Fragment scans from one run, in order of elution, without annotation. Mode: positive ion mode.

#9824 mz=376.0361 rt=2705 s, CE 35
(307.955, 100)
(308.982, 6)

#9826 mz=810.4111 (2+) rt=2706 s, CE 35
(736.329, 100)
(736.998, 90)
(679.810, 53)
(680.455, 44)
(788.077, 32)
(1164.453, 32)
(1165.517, 21)
(1221.568, 15)
(666.549, 15)
(1065.462, 14)
(722.370, 13)
(665.836, 12)
(793.152, 12)
(723.065, 10)

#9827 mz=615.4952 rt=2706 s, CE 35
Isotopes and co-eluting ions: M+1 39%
(597.326, 100)
(523.470, 28)
(541.472, 21)
(505.453, 11)
(337.267, 10)
(503.429, 8)
(531.406, 8)
(491.269, 8)
(517.420, 8)
(545.304, 7)
(559.459, 7)
(335.168, 6)
(489.345, 6)
(540.736, 5)

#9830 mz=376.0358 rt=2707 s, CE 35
(307.976, 100)
(308.996, 4)

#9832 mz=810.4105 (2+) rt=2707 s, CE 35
(736.737, 100)
(680.012, 52)
(1164.408, 21)
(722.667, 13)
(1165.456, 11)
(788.629, 11)
(665.871, 11)
(787.806, 10)
(680.968, 8)
(1221.364, 8)
(1065.384, 7)
(793.217, 7)
(666.509, 6)
(728.238, 5)

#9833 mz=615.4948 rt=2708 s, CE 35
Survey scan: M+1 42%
(597.620, 100)
(596.945, 48)
(523.496, 37)
(541.488, 23)
(505.437, 17)
(531.290, 14)
(337.259, 13)
(335.317, 13)
(559.428, 11)
(517.426, 11)
(545.551, 9)
(522.639, 9)
(503.433, 8)
(491.303, 8)

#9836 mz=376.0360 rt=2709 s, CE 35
(307.927, 100)
(308.980, 6)

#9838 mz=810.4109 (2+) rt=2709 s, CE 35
(736.379, 100)
(680.024, 79)
(737.036, 74)
(1164.501, 28)
(722.640, 25)
(666.078, 19)
(1165.457, 17)
(1221.472, 14)
(788.531, 13)
(680.977, 12)
(787.777, 11)
(793.738, 11)
(1065.456, 9)
(1222.471, 9)

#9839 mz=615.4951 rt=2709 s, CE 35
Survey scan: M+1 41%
(597.474, 100)
(523.413, 32)
(596.728, 23)
(541.511, 17)
(505.458, 14)
(337.278, 11)
(517.321, 11)
(531.406, 11)
(491.412, 9)
(503.338, 8)
(545.315, 8)
(335.271, 7)
(489.411, 6)
(559.284, 6)

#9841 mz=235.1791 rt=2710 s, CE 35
(86.053, 100)
(87.075, 5)

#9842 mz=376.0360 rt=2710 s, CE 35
(307.966, 100)
(308.891, 7)

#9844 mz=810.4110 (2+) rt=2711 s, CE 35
(736.542, 100)
(680.584, 31)
(679.772, 27)
(1164.427, 21)
(737.420, 12)
(1165.529, 11)
(788.504, 10)
(1221.468, 9)
(787.805, 8)
(1065.340, 8)
(723.039, 8)
(665.824, 8)
(722.339, 7)
(666.521, 7)

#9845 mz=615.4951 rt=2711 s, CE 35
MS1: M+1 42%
(597.415, 100)
(523.467, 31)
(541.419, 18)
(596.495, 14)
(505.446, 11)
(503.369, 10)
(531.297, 10)
(517.355, 8)
(335.284, 8)
(337.314, 8)
(545.512, 7)
(491.601, 6)
(522.617, 6)
(489.524, 5)

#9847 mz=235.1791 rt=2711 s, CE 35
(86.035, 100)
(87.136, 5)

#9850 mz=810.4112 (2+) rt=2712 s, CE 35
(736.332, 100)
(680.035, 75)
(737.036, 69)
(1164.449, 27)
(787.935, 23)
(666.043, 17)
(1165.516, 17)
(722.613, 15)
(1221.480, 12)
(1065.464, 12)
(680.902, 10)
(788.910, 8)
(793.274, 8)
(1222.452, 8)

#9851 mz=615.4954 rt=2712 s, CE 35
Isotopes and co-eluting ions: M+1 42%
(597.554, 100)
(596.930, 42)
(523.512, 30)
(541.505, 22)
(505.468, 16)
(531.378, 14)
(522.900, 13)
(517.380, 13)
(337.365, 12)
(335.168, 12)
(503.350, 11)
(559.495, 9)
(491.387, 8)
(489.349, 7)

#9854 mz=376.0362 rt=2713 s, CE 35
(307.978, 100)
(308.985, 4)

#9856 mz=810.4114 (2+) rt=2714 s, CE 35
(736.345, 100)
(680.027, 81)
(737.057, 80)
(1164.461, 30)
(666.018, 22)
(788.498, 19)
(1165.468, 17)
(1221.454, 15)
(680.996, 13)
(1065.458, 12)
(723.088, 12)
(787.716, 11)
(722.342, 11)
(793.142, 10)

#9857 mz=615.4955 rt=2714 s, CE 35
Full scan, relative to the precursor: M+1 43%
(597.424, 100)
(523.524, 28)
(505.385, 16)
(541.619, 16)
(337.302, 12)
(596.496, 11)
(503.285, 9)
(559.369, 9)
(517.460, 9)
(531.465, 9)
(335.309, 8)
(540.973, 8)
(579.453, 7)
(545.363, 7)

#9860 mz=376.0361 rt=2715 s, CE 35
(307.960, 100)
(309.011, 4)

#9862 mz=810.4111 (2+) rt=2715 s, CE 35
(736.333, 100)
(737.053, 74)
(679.867, 52)
(680.569, 39)
(1164.406, 30)
(666.065, 24)
(788.520, 17)
(1165.467, 16)
(787.786, 15)
(1221.441, 14)
(1065.402, 12)
(793.330, 11)
(723.071, 11)
(722.448, 11)

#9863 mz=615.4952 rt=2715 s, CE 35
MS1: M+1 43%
(597.473, 100)
(523.451, 32)
(541.505, 19)
(596.557, 18)
(505.463, 14)
(503.415, 9)
(337.228, 9)
(545.187, 8)
(559.456, 7)
(335.317, 7)
(517.394, 6)
(531.590, 6)
(339.328, 6)
(489.419, 6)

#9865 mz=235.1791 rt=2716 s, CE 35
(86.016, 100)
(87.051, 5)

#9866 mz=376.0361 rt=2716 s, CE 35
(307.915, 100)
(309.042, 6)

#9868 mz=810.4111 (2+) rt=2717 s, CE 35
(736.549, 100)
(680.502, 30)
(679.803, 28)
(1164.477, 20)
(666.143, 18)
(788.142, 16)
(737.501, 15)
(1165.450, 11)
(1221.477, 8)
(1065.407, 7)
(793.671, 7)
(722.374, 7)
(1222.473, 6)
(723.004, 5)

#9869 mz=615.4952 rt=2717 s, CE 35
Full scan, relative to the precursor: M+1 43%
(597.437, 100)
(523.494, 31)
(541.393, 20)
(596.694, 18)
(505.402, 14)
(503.357, 10)
(531.446, 10)
(337.360, 10)
(522.821, 10)
(517.391, 9)
(335.290, 7)
(489.439, 7)
(339.269, 6)
(317.274, 6)

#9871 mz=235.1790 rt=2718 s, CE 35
(86.040, 100)
(87.033, 5)

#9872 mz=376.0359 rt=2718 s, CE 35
(307.920, 100)
(308.958, 8)

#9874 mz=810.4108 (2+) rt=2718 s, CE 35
(736.296, 100)
(736.945, 91)
(679.986, 87)
(1164.501, 31)
(722.671, 24)
(788.068, 24)
(1165.445, 19)
(680.927, 15)
(1065.411, 14)
(665.767, 14)
(1221.465, 13)
(793.154, 11)
(666.460, 11)
(1066.438, 8)

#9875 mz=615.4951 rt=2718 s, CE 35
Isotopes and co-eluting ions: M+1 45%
(597.597, 100)
(596.824, 31)
(523.556, 29)
(541.432, 21)
(505.424, 16)
(522.923, 14)
(531.434, 12)
(517.397, 12)
(559.386, 10)
(503.376, 10)
(489.301, 9)
(339.228, 8)
(491.427, 7)
(335.378, 7)

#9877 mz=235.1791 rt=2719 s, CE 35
(86.010, 100)
(87.063, 6)

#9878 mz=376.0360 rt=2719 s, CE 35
(307.953, 100)
(308.977, 6)

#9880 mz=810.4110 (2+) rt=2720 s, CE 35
(736.291, 100)
(680.043, 95)
(737.041, 92)
(1164.513, 32)
(666.061, 22)
(1165.491, 21)
(722.594, 21)
(787.815, 18)
(1065.412, 17)
(1221.567, 17)
(788.657, 15)
(681.031, 15)
(793.420, 12)
(1066.484, 10)

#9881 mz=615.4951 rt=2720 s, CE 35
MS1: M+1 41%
(597.387, 100)
(523.430, 29)
(541.485, 18)
(505.416, 14)
(489.433, 8)
(517.524, 7)
(337.407, 7)
(531.450, 7)
(559.426, 7)
(491.391, 7)
(503.387, 6)
(545.465, 6)
(335.359, 6)
(339.339, 5)

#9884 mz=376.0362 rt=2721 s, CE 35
(307.947, 100)
(308.898, 5)

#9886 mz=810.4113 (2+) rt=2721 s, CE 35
(736.374, 100)
(680.041, 73)
(737.024, 68)
(1164.443, 27)
(788.013, 23)
(722.632, 21)
(666.055, 21)
(1165.489, 16)
(1221.547, 16)
(793.533, 14)
(681.099, 12)
(1065.393, 10)
(727.663, 8)
(1066.488, 7)

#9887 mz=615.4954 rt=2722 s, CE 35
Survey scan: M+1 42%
(597.394, 100)
(523.384, 28)
(541.443, 18)
(505.424, 11)
(517.408, 9)
(531.480, 8)
(545.441, 7)
(337.355, 7)
(339.229, 7)
(335.353, 7)
(559.466, 7)
(503.463, 6)
(491.476, 6)
(489.441, 5)

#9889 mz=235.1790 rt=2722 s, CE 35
(86.046, 100)
(87.034, 5)

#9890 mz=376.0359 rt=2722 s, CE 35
(307.976, 100)
(308.954, 5)

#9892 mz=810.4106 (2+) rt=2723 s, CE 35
(736.347, 100)
(680.239, 79)
(737.090, 75)
(1164.468, 30)
(666.077, 21)
(722.570, 20)
(788.554, 18)
(1165.497, 18)
(787.753, 18)
(679.597, 13)
(1065.346, 12)
(793.241, 12)
(1221.594, 12)
(1222.550, 9)

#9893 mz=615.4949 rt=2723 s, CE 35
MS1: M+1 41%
(597.493, 100)
(596.879, 43)
(523.621, 33)
(541.437, 23)
(505.446, 16)
(522.934, 15)
(503.366, 14)
(337.392, 12)
(531.302, 12)
(335.394, 11)
(517.597, 11)
(559.430, 10)
(339.271, 10)
(545.390, 9)

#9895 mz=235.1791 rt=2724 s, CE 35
(86.017, 100)
(87.074, 6)

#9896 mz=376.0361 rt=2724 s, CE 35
(307.938, 100)
(308.909, 6)

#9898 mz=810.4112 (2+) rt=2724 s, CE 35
(736.327, 100)
(737.046, 70)
(679.793, 46)
(680.525, 46)
(1164.453, 31)
(1165.440, 15)
(788.542, 15)
(1221.487, 14)
(665.856, 14)
(1065.443, 13)
(787.801, 13)
(722.304, 11)
(723.106, 11)
(793.226, 10)

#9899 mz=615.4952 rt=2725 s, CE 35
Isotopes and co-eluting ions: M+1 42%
(597.373, 100)
(523.520, 30)
(541.472, 17)
(505.472, 11)
(531.324, 10)
(337.243, 9)
(517.369, 9)
(503.324, 8)
(559.379, 7)
(335.289, 7)
(491.282, 6)
(545.549, 5)
(579.486, 5)
(557.504, 5)

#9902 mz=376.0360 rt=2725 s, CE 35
(307.953, 100)
(308.901, 5)

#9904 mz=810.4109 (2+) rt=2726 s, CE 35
(736.526, 100)
(679.771, 28)
(680.473, 27)
(1164.476, 20)
(737.437, 13)
(722.557, 12)
(1165.432, 11)
(788.559, 10)
(787.837, 9)
(666.483, 8)
(1221.536, 8)
(793.192, 7)
(665.818, 7)
(1065.313, 7)

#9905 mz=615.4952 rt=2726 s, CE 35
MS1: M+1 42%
(597.499, 100)
(523.419, 31)
(541.502, 20)
(505.394, 13)
(596.568, 12)
(337.317, 10)
(517.395, 10)
(503.398, 9)
(491.242, 8)
(335.202, 7)
(489.318, 7)
(559.597, 7)
(531.584, 6)
(477.328, 6)

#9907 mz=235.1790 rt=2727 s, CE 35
(86.001, 100)
(87.029, 6)

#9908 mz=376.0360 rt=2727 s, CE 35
(307.963, 100)
(308.918, 5)

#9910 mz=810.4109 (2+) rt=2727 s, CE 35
(736.350, 100)
(680.036, 86)
(737.052, 71)
(1164.478, 33)
(666.110, 24)
(788.031, 23)
(1165.503, 16)
(1221.506, 15)
(722.392, 12)
(1065.356, 12)
(723.049, 11)
(680.980, 11)
(793.526, 8)
(1222.555, 8)

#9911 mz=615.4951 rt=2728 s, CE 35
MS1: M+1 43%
(597.531, 100)
(523.462, 34)
(596.882, 26)
(541.558, 19)
(505.339, 15)
(531.393, 13)
(337.158, 11)
(335.246, 11)
(503.390, 11)
(559.404, 10)
(517.425, 10)
(522.783, 9)
(545.496, 9)
(579.489, 9)

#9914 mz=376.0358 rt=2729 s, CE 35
(307.941, 100)
(308.912, 3)

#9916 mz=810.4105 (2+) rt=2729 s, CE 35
(736.540, 100)
(679.972, 51)
(1164.392, 20)
(737.457, 16)
(788.053, 15)
(665.894, 11)
(1165.492, 11)
(1221.395, 11)
(1065.392, 10)
(680.960, 9)
(723.075, 9)
(722.392, 9)
(666.618, 8)
(1222.492, 7)

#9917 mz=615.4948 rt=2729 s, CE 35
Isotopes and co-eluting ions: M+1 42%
(597.464, 100)
(523.413, 31)
(541.421, 24)
(596.855, 22)
(505.417, 17)
(337.221, 12)
(503.270, 9)
(517.375, 9)
(559.524, 9)
(335.245, 8)
(491.390, 8)
(489.313, 7)
(531.323, 7)
(317.316, 7)

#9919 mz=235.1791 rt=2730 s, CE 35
(86.019, 100)
(87.132, 5)

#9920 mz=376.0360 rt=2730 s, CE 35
(307.963, 100)
(308.984, 7)

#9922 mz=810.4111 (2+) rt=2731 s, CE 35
(737.061, 100)
(736.310, 98)
(679.787, 50)
(680.494, 42)
(1164.474, 34)
(1165.594, 18)
(788.548, 16)
(787.864, 14)
(1065.396, 14)
(665.894, 14)
(722.362, 14)
(793.132, 14)
(1221.461, 13)
(666.571, 11)

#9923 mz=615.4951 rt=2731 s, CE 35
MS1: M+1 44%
(597.378, 100)
(523.271, 30)
(541.536, 14)
(505.481, 13)
(531.472, 8)
(337.256, 8)
(503.332, 7)
(335.300, 7)
(339.178, 6)
(559.468, 6)
(517.578, 6)
(545.390, 5)
(491.388, 5)
(579.516, 5)

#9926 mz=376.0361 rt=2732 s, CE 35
(307.937, 100)
(308.945, 6)

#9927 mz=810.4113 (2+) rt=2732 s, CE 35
(736.336, 100)
(737.050, 75)
(680.055, 69)
(1164.532, 31)
(788.035, 23)
(666.007, 19)
(1165.502, 16)
(1221.464, 13)
(723.047, 12)
(1065.549, 11)
(793.258, 11)
(722.413, 9)
(681.008, 9)
(1222.517, 8)

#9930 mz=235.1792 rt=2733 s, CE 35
(86.056, 100)
(87.104, 5)

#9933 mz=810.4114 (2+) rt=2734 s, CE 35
(736.521, 100)
(679.809, 32)
(680.500, 30)
(1164.413, 19)
(737.448, 13)
(788.503, 12)
(723.043, 11)
(1165.533, 11)
(1065.429, 9)
(787.732, 9)
(1221.449, 8)
(722.330, 8)
(666.505, 8)
(665.825, 7)

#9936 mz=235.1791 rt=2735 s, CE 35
(85.997, 100)
(87.000, 6)

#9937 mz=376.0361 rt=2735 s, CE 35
(307.946, 100)
(308.907, 6)

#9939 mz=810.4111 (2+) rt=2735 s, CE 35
(736.661, 100)
(679.781, 31)
(680.526, 28)
(1164.470, 17)
(722.567, 15)
(666.084, 12)
(1165.495, 10)
(788.511, 9)
(1065.422, 9)
(1221.489, 8)
(787.798, 8)
(793.136, 6)
(1222.525, 5)
(994.336, 5)

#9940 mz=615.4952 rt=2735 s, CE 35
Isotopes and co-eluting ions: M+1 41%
(597.603, 100)
(523.452, 35)
(596.851, 29)
(541.422, 26)
(505.409, 14)
(531.309, 13)
(559.327, 11)
(517.325, 10)
(491.410, 10)
(503.508, 9)
(335.149, 7)
(557.561, 7)
(339.326, 7)
(489.370, 7)

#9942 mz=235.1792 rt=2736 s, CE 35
(86.011, 100)
(87.097, 5)

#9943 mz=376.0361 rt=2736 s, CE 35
(307.932, 100)
(308.929, 6)

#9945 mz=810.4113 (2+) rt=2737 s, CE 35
(736.405, 100)
(737.064, 73)
(679.773, 45)
(680.494, 44)
(1164.485, 33)
(788.075, 23)
(722.554, 21)
(1165.504, 18)
(1221.512, 15)
(666.529, 15)
(1065.423, 14)
(793.554, 13)
(665.800, 10)
(1222.566, 10)

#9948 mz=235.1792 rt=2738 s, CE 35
(86.009, 100)
(86.989, 5)

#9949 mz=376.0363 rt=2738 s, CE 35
(308.028, 100)
(309.048, 1)

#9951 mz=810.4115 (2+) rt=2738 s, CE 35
(736.558, 100)
(679.813, 37)
(680.562, 25)
(1164.487, 18)
(737.472, 16)
(666.076, 14)
(722.507, 12)
(1165.467, 11)
(787.836, 10)
(1065.338, 8)
(788.528, 8)
(1221.429, 8)
(793.370, 6)
(1222.497, 5)

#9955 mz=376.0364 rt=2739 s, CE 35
(307.964, 100)
(308.930, 6)

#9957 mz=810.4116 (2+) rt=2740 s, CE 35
(736.562, 100)
(679.836, 33)
(680.586, 24)
(1164.490, 18)
(788.109, 17)
(722.639, 15)
(666.164, 14)
(1165.472, 11)
(737.478, 10)
(1065.406, 8)
(1221.503, 8)
(793.551, 7)
(727.717, 7)
(1222.444, 6)

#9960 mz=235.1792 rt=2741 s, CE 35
(85.999, 100)
(87.068, 5)

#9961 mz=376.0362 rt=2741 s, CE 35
(307.973, 100)
(309.008, 2)

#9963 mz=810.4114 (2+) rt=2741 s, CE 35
(736.641, 100)
(680.490, 29)
(679.724, 26)
(1164.526, 19)
(788.081, 16)
(722.570, 12)
(1165.509, 11)
(1221.529, 9)
(1065.416, 8)
(666.534, 8)
(793.536, 7)
(665.786, 5)
(1222.445, 5)
(727.649, 4)

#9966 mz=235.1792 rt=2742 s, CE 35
(85.997, 100)
(87.014, 6)

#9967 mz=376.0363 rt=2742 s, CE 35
(307.968, 100)
(309.062, 6)

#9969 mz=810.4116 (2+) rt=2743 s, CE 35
(736.344, 100)
(680.069, 87)
(737.096, 84)
(1164.428, 29)
(722.738, 22)
(788.554, 20)
(1165.483, 20)
(787.799, 15)
(665.837, 14)
(1065.428, 13)
(1221.523, 12)
(681.079, 12)
(666.595, 12)
(793.584, 10)

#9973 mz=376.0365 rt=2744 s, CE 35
(307.946, 100)
(309.044, 4)

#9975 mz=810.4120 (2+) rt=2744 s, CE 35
(736.531, 100)
(680.508, 30)
(679.803, 29)
(1164.507, 19)
(737.414, 16)
(722.569, 13)
(1165.471, 11)
(787.897, 10)
(1221.512, 9)
(665.906, 9)
(1065.386, 9)
(666.555, 8)
(788.663, 8)
(727.657, 6)

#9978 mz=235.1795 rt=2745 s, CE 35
(85.997, 100)
(87.109, 5)

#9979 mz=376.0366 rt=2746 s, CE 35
(307.920, 100)
(308.935, 7)

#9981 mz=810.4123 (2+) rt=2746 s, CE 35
(736.345, 100)
(680.061, 79)
(737.036, 67)
(1164.451, 30)
(666.132, 23)
(788.617, 15)
(1165.495, 15)
(787.821, 14)
(1221.571, 13)
(1065.507, 12)
(681.036, 12)
(723.101, 11)
(793.158, 10)
(722.347, 10)

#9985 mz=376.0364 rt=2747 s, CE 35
(307.903, 100)
(308.974, 5)

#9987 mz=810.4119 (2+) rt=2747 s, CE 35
(736.335, 100)
(737.043, 77)
(679.842, 50)
(680.463, 45)
(1164.493, 33)
(666.118, 26)
(788.051, 26)
(1165.453, 16)
(1221.507, 14)
(1065.428, 13)
(723.114, 12)
(722.337, 12)
(793.516, 11)
(1066.407, 8)

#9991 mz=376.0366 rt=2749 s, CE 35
(307.928, 100)
(309.050, 5)

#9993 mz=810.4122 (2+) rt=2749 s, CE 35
(736.351, 100)
(737.053, 78)
(679.819, 56)
(680.553, 35)
(1164.446, 32)
(787.802, 17)
(1165.501, 17)
(788.604, 15)
(722.398, 14)
(1221.504, 13)
(665.811, 12)
(666.586, 12)
(1065.446, 11)
(723.027, 11)

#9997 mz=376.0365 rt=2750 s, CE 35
(307.947, 100)
(308.893, 8)

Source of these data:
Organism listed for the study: Cucurbita maxima
Acquired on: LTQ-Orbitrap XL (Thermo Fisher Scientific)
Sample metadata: treatment: boiled; isolate: KDRI2022_SE67_CM0001; organism: Cucurbita maxima; tissue: fruit
Study: LC-MS analysis of boiled squash
Repository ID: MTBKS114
